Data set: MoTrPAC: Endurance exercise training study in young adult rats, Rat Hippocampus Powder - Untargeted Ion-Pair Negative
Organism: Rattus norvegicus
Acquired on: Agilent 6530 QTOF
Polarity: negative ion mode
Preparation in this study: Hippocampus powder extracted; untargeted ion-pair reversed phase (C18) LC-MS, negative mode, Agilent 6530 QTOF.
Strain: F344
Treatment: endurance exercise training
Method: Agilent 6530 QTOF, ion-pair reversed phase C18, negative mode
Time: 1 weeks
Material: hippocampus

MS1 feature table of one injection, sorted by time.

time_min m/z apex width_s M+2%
6.88 1073.784 1.8e3 5 -
6.88 1092.252 1.6e3 6 -
6.88 666.075 1.6e3 9 -
6.88 410.062 1.5e3 9 -
6.88 1096.122 1.5e3 11 -
6.88 1193.142 1.4e3 10 -
6.88 1133.759 1.4e3 4 -
6.88 667.131 1.3e3 8 -
6.88 739.045 1.2e3 6 -
6.88 1080.159 1.0e3 10 -
6.88 1135.120 9.5e2 8 -
6.90 191.020 3.9e3 7 -
6.90 1037.198 3.3e3 9 -
6.90 1040.204 3.2e3 7 -
6.90 1084.774 2.0e3 6 -
6.90 143.046 2.0e3 9 -
6.90 741.038 1.8e3 8 -
6.90 805.140 1.7e3 9 -
6.90 495.086 1.5e3 5 -
6.90 1075.293 1.3e3 4 -
6.90 1079.198 1.2e3 5 -
6.90 853.078 1.0e3 7 -
6.92 941.129 4.1e3 8 -
6.92 612.065 3.0e3 7 -
6.92 1054.214 1.7e3 4 -
6.92 1175.182 1.7e3 5 -
6.92 1190.143 1.6e3 11 -
6.92 1064.182 1.5e3 7 -
6.92 128.036 1.5e3 6 -
6.92 732.024 1.3e3 8 -
6.92 963.111 1.1e3 9 -
6.92 1110.139 9.9e2 4 -
6.92 740.030 9.5e2 7 -
6.92 477.077 9.2e2 5 -
6.93 1098.181 3.4e3 6 -
6.93 1070.182 2.8e3 6 -
6.93 1092.167 2.7e3 7 -
6.93 634.047 2.2e3 11 -
6.93 746.040 2.2e3 8 -
6.93 1059.179 1.8e3 9 -
6.93 1132.121 1.7e3 7 -
6.93 1188.193 1.7e3 7 -
6.93 1114.143 1.5e3 9 -
6.93 621.147 1.4e3 8 -
6.93 695.089 1.3e3 9 -
6.93 861.077 1.3e3 10 -
6.93 805.050 1.2e3 6 -
6.93 361.997 1.1e3 10 -
6.93 611.149 1.0e3 11 -
6.93 807.062 9.7e2 6 -
6.93 901.034 9.2e2 7 -
6.95 903.093 3.5e3 7 -
6.95 785.083 3.3e3 6 -
6.95 538.027 3.0e3 8 -
6.95 456.018 3.0e3 9 -
6.95 730.113 2.7e3 11 -
6.95 936.199 2.1e3 6 -
6.95 957.097 2.0e3 7 -
6.95 875.091 1.9e3 7 -
6.95 889.073 1.6e3 12 -
6.95 473.988 1.5e3 7 -
6.95 1094.169 1.5e3 7 -
6.95 1075.110 1.4e3 7 -
6.95 995.050 1.2e3 9 -
6.95 719.957 1.2e3 7 -
6.95 935.112 1.1e3 5 -
6.97 462.034 4.0e3 11 -
6.97 1015.084 3.6e3 6 -
6.97 448.112 2.6e3 5 -
6.97 791.098 2.6e3 8 -
6.97 680.001 2.5e3 7 -
6.97 1009.067 1.9e3 5 -
6.97 629.115 1.8e3 11 -
6.97 753.182 1.6e3 11 -
6.97 880.016 1.6e3 6 -
6.97 316.097 1.5e3 7 -
6.97 1149.062 1.4e3 6 -
6.97 1113.059 1.3e3 8 -
6.97 937.026 1.3e3 7 -
6.97 803.056 1.2e3 7 -
6.97 427.039 1.1e3 8 -
6.97 1143.041 1.1e3 5 -
6.97 864.086 9.1e2 6 -
6.98 110.986 3.3e3 11 -
6.98 446.098 3.2e3 9 -
6.98 819.995 2.7e3 7 -
6.98 1031.051 2.6e3 6 -
6.98 589.992 2.3e3 9 -
6.98 1001.068 2.3e3 5 -
6.98 708.003 2.0e3 8 -
6.98 947.953 1.9e3 5 -
6.98 883.061 1.7e3 7 -
6.98 701.985 1.7e3 8 -
6.98 1037.070 1.6e3 5 -
6.98 585.981 1.5e3 5 -
6.98 799.958 1.5e3 6 -
6.98 919.061 1.3e3 7 -
6.98 723.968 1.1e3 9 -
6.98 304.982 1.0e3 11 -
6.98 657.988 1.0e3 6 -
6.98 1135.038 9.8e2 4 -
6.98 1165.020 9.1e2 5 -
6.98 553.997 8.9e2 9 -
7.00 210.911 3.2e3 16 -
7.00 672.002 2.8e3 8 -
7.00 813.976 2.4e3 8 -
7.00 484.911 2.1e3 7 -
7.00 805.978 1.8e3 8 -
7.00 558.076 1.8e3 7 -
7.00 560.010 1.8e3 9 -
7.00 730.878 1.7e3 6 -
7.00 356.954 1.6e3 8 -
7.00 618.885 1.5e3 6 -
7.00 506.894 1.5e3 8 -
7.00 933.934 1.4e3 5 -
7.00 372.920 1.4e3 4 -
7.00 835.958 1.3e3 6 -
7.00 953.974 1.3e3 5 -
7.00 416.975 1.1e3 8 -
7.00 939.023 8.8e2 6 -
7.02 624.904 2.2e3 7 -
7.02 244.961 2.2e3 10 -
7.02 596.904 2.0e3 6 -
7.02 178.885 1.8e3 8 -
7.02 1067.914 1.4e3 4 -
7.02 596.012 1.4e3 9 -
7.02 939.959 1.3e3 5 -
7.02 476.914 1.1e3 5 -
7.02 524.865 1.1e3 9 -
7.02 1081.930 8.8e2 6 -
7.02 924.007 8.7e2 6 -
7.03 490.928 3.0e3 8 -
7.03 378.936 2.0e3 11 -
7.03 512.912 1.9e3 7 -
7.03 222.978 1.8e3 9 -
7.03 752.862 1.3e3 6 -
7.05 341.005 1.7e3 6 -
7.07 372.959 1.4e3 5 -
7.07 640.871 1.3e3 7 -
7.07 498.894 1.2e3 6 -
7.07 362.987 1.2e3 9 -
7.07 608.956 1.0e3 8 -
7.08 364.917 9.2e2 7 -
7.10 474.978 1.6e3 8 -
7.10 243.029 9.2e2 7 -
7.12 347.103 1.5e3 7 -
7.12 672.260 1.3e3 6 -
7.12 496.962 1.3e3 8 -
7.13 96.970 2.1e3 11 -
7.13 1028.030 1.8e3 4 -
7.13 916.033 1.6e3 7 -
7.13 191.019 1.2e3 5 -
7.13 132.924 9.7e2 5 -
7.15 906.136 4.1e3 7 -
7.15 229.013 3.5e3 14 -
7.15 1010.210 3.0e3 5 -
7.15 818.058 2.0e3 9 -
7.15 914.101 1.8e3 10 -
7.15 328.937 1.7e3 10 -
7.15 908.071 1.5e3 6 -
7.15 930.057 1.4e3 8 -
7.15 880.034 1.4e3 14 -
7.15 991.167 1.3e3 4 -
7.15 985.139 1.2e3 5 -
7.15 1139.127 9.2e2 6 -
7.15 178.019 9.0e2 6 -
7.17 894.051 2.3e3 8 -
7.17 856.099 1.8e3 11 -
7.17 1086.137 1.6e3 12 -
7.17 612.570 1.3e3 7 -
7.17 812.044 1.2e3 12 -
7.17 1023.621 1.2e3 6 -
7.17 696.009 1.2e3 9 -
7.17 826.107 1.1e3 12 -
7.18 1016.141 3.5e3 9 -
7.18 1012.629 3.2e3 9 -
7.18 1064.626 2.1e3 9 -
7.18 954.614 2.1e3 10 -
7.18 468.130 2.1e3 8 -
7.18 746.108 1.9e3 11 -
7.18 686.089 1.8e3 10 -
7.18 652.046 1.7e3 7 -
7.18 832.101 1.6e3 7 -
7.18 864.122 1.4e3 9 -
7.18 809.154 1.3e3 9 -
7.18 655.994 1.2e3 12 -
7.18 730.087 1.1e3 9 -
7.18 1072.616 1.1e3 7 -
7.18 673.093 8.7e2 7 -
7.20 601.078 3.3e3 7 -
7.20 576.030 3.2e3 11 48
7.20 820.091 2.1e3 11 -
7.20 603.053 1.2e3 7 -
7.20 1071.631 1.2e3 6 -
7.22 802.026 1.9e3 10 -
7.22 804.043 1.4e3 14 -
7.22 962.594 1.2e3 7 -
7.22 943.623 1.1e3 6 -
7.22 319.043 9.8e2 13 -
7.22 831.134 9.0e2 11 -
7.23 638.025 3.7e3 10 -
7.23 612.070 2.3e3 10 -
7.23 933.635 2.0e3 8 -
7.23 1013.636 1.8e3 7 -
7.23 766.086 1.5e3 11 -
7.23 778.040 1.3e3 11 -
7.23 859.137 1.1e3 4 -
7.23 718.017 1.1e3 7 -
7.23 1024.117 1.1e3 6 -
7.23 660.012 9.7e2 11 -
7.25 1015.639 3.3e3 8 -
7.25 726.042 2.5e3 10 -
7.25 196.029 2.5e3 6 -
7.25 982.152 2.4e3 10 -
7.25 955.117 2.2e3 6 -
7.25 1065.124 1.8e3 8 -
7.25 902.091 1.4e3 11 -
7.25 842.074 1.3e3 9 -
7.25 119.947 1.0e3 22 -
7.25 1114.116 9.9e2 7 -
7.25 800.024 9.6e2 11 -
7.27 1155.184 1.7e3 4 -
7.27 603.046 1.6e3 8 -
7.27 1177.160 1.2e3 4 -
7.27 798.025 1.1e3 12 -
7.28 829.083 1.0e3 6 -
7.28 823.629 9.4e2 4 -
7.28 953.144 8.9e2 6 -
7.30 61.989 3.1e3 15 -
7.30 1029.117 2.8e3 6 -
7.30 1105.109 2.5e3 7 21
7.30 1023.102 2.1e3 7 -
7.30 508.109 1.8e3 6 -
7.32 1127.090 2.0e3 4 -
7.32 1064.070 1.5e3 8 -
7.32 966.098 1.3e3 12 -
7.32 429.005 1.2e3 7 -
7.32 420.016 1.1e3 15 -
7.32 1041.062 9.1e2 9 -
7.33 502.017 2.0e3 12 -
7.33 404.047 1.8e3 9 -
7.33 508.034 1.8e3 10 -
7.33 358.946 1.4e3 10 -
7.33 629.127 9.3e2 9 -
7.35 604.057 3.6e3 9 -
7.35 259.023 2.6e3 12 -
7.35 422.998 1.8e3 13 -
7.35 927.108 1.5e3 6 -
7.35 949.085 1.5e3 8 -
7.35 580.987 1.2e3 15 -
7.35 689.050 1.1e3 8 -
7.35 626.030 1.0e3 6 -
7.35 765.051 9.4e2 7 -
7.35 968.146 8.9e2 5 -
7.37 519.053 2.4e3 8 -
7.37 667.079 2.3e3 8 -
7.37 346.297 1.0e3 13 -
7.37 344.027 9.7e2 6 -
7.37 542.979 9.5e2 11 -
7.38 426.031 1.7e3 11 -
7.38 527.010 1.2e3 8 -
7.38 523.999 1.1e3 12 -
7.38 480.034 9.8e2 9 -
7.40 603.001 1.3e3 6 -
7.40 516.954 1.1e3 11 -
7.40 538.998 1.0e3 17 -
7.41 480.986 1.6e3 8 -
7.41 498.983 1.2e3 7 -
7.45 700.117 2.3e3 7 -
7.45 722.101 1.4e3 5 -
7.45 556.973 9.0e2 8 -
7.45 654.990 8.8e2 17 -
7.46 552.062 1.2e3 10 -
7.46 532.997 1.1e3 14 -
7.48 507.000 1.1e3 7 -
7.48 732.995 9.9e2 11 -
7.50 1024.007 2.9e3 7 -
7.50 229.012 2.6e3 13 -
7.50 511.019 1.7e3 23 -
7.50 99.926 1.0e3 22 -
7.50 630.988 8.8e2 23 -
7.51 481.003 3.1e3 4 -
7.51 103.004 3.0e3 6 -
7.53 281.082 1.7e3 9 -
7.53 606.993 1.5e3 10 -
7.53 590.992 1.4e3 5 -
7.53 625.159 1.1e3 7 -
7.55 187.982 2.3e3 11 -
7.55 572.094 1.6e3 7 -
7.55 602.108 1.5e3 9 -
7.55 502.994 1.2e3 10 -
7.55 550.111 1.2e3 9 -
7.55 476.101 1.0e3 8 -
7.56 580.127 1.8e3 7 -
7.56 342.075 1.0e3 6 -
7.56 548.991 9.4e2 10 -
7.56 594.077 9.0e2 6 -
7.58 350.109 1.8e3 10 -
7.58 524.979 9.3e2 13 -
7.58 171.987 9.0e2 14 -
7.60 221.031 2.2e3 7 -
7.60 497.004 1.8e3 10 -
7.60 489.038 1.7e3 22 -
7.60 473.029 1.6e3 6 -
7.60 131.945 1.3e3 12 -
7.60 540.990 9.2e2 10 -
7.60 466.988 8.7e2 7 -
7.61 374.992 1.4e3 13 -
7.61 408.989 1.3e3 11 -
7.61 628.985 1.1e3 9 -
7.63 422.999 2.6e3 9 -
7.63 217.004 1.8e3 11 -
7.63 574.969 1.3e3 5 -
7.63 580.986 1.3e3 13 -
7.63 134.895 1.2e3 10 -
7.63 372.171 1.2e3 12 -
7.63 579.001 1.1e3 8 -
7.63 465.048 9.6e2 5 -
7.65 505.001 3.3e3 12 -
7.65 381.009 1.9e3 13 -
7.65 456.996 1.7e3 8 -
7.65 214.182 1.6e3 13 -
7.65 490.988 1.4e3 21 -
7.65 454.173 1.4e3 12 -
7.65 572.990 1.3e3 9 -
7.65 299.006 1.1e3 12 -
7.65 141.016 1.0e3 19 -
7.65 143.992 9.3e2 13 -
7.65 390.143 9.0e2 15 -
7.66 463.013 2.5e3 9 -
7.66 587.004 2.3e3 12 -
7.66 498.985 1.7e3 6 -
7.66 480.985 1.6e3 12 -
7.66 132.924 1.3e3 14 -
7.66 460.189 1.2e3 7 -
7.66 642.961 8.9e2 11 -
7.66 556.968 8.9e2 17 -
7.68 116.929 4.0e3 15 -
7.68 59.015 2.0e3 8 -
7.68 522.963 1.3e3 9 -
7.68 469.029 1.1e3 17 -
7.68 481.061 8.7e2 10 -
7.70 378.098 4.1e3 10 -
7.70 704.120 2.0e3 5 -
7.70 400.080 1.7e3 8 -
7.70 303.032 1.6e3 12 -
7.70 482.082 1.3e3 8 -
7.70 565.008 1.2e3 8 -
7.70 296.185 1.2e3 7 -
7.70 651.035 1.1e3 5 -
7.70 622.986 1.1e3 14 -
7.70 545.014 1.0e3 19 -
7.70 494.197 9.5e2 5 -
7.71 607.025 2.8e3 8 -
7.71 629.003 1.6e3 7 -
7.71 1052.950 1.2e3 31 -
7.71 682.965 1.2e3 11 -
7.71 669.004 1.1e3 10 -
7.71 387.026 1.1e3 27 -
7.71 473.145 1.0e3 6 -
7.71 601.008 9.9e2 7 -
7.71 398.981 9.6e2 10 -
7.71 356.993 8.9e2 8 -
7.73 602.998 2.6e3 8 -
7.73 527.012 2.5e3 10 -
7.73 438.993 2.4e3 8 -
7.73 867.055 2.1e3 6 -
7.73 578.193 1.5e3 7 -
7.73 476.069 1.1e3 8 -
7.73 673.017 1.0e3 9 -
7.73 682.085 9.5e2 7 -
7.75 585.044 4.0e3 7 -
7.75 541.034 3.6e3 8 -
7.75 445.010 3.3e3 6 -
7.75 363.007 2.8e3 9 -
7.75 520.995 2.5e3 10 -
7.75 660.110 1.9e3 9 -
7.75 609.017 1.5e3 10 -
7.75 563.010 1.5e3 7 -
7.75 889.040 1.5e3 7 -
7.75 119.947 1.3e3 9 -
7.75 358.948 1.3e3 9 -
7.75 584.995 1.2e3 10 -
7.75 563.060 1.0e3 7 -
7.75 704.989 1.0e3 10 -
7.75 993.043 9.0e2 4 -
7.76 259.023 4.1e3 10 -
7.76 548.099 1.7e3 7 -
7.76 417.012 1.3e3 8 -
7.76 496.194 1.0e3 9 -
7.76 845.069 1.0e3 5 -
7.76 786.980 1.0e3 11 -
7.78 96.970 1.5e3 9 -
7.78 346.295 1.2e3 24 -
7.80 429.020 2.4e3 7 -
7.80 451.003 1.9e3 6 -
7.80 711.032 1.5e3 4 -
7.80 548.974 9.3e2 4 -
7.83 865.067 1.1e3 8 -
7.85 775.037 1.7e3 6 -
